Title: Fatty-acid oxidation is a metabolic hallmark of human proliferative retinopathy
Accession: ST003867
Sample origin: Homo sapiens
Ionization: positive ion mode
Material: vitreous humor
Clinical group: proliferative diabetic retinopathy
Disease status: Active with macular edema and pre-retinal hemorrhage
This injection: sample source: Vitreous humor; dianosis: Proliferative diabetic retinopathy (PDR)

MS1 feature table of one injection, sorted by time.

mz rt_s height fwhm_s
129.102 678 3.2e5 7
217.107 679 7.6e5 6
149.023 682 6.6e5 10
141.000 682 9.4e5 7
217.107 682 7.6e5 5
214.084 683 1.2e5 11
130.086 684 1.7e5 9
141.000 685 9.5e5 6
84.960 687 3.9e5 7
217.107 688 6.9e5 5
214.084 688 1.2e5 8
114.091 689 7.3e5 6
114.091 692 7.3e5 22
141.000 693 9.7e5 6
214.085 695 1.2e5 13
217.107 695 7.7e5 7
149.023 695 7.3e5 22
217.107 700 7.3e5 6
77.039 700 5.7e4 13
179.128 701 1.2e5 5
141.000 702 1.1e6 24
214.084 703 1.3e5 17
217.107 706 6.9e5 2
217.107 711 7.6e5 5
194.115 712 5.9e4 213
184.073 713 1.3e5 26
114.091 715 7.4e5 38
214.084 716 1.2e5 15
217.107 723 7.4e5 13
217.107 725 7.6e5 8
149.023 725 6.7e5 20
84.960 725 4.0e5 39
144.982 729 7.3e5 50
214.084 731 1.3e5 17
118.065 732 6.7e5 20
217.107 736 8.3e5 10
149.023 736 7.3e5 16
214.094 737 1.3e5 10
84.960 740 3.9e5 21
141.000 741 1.0e6 31
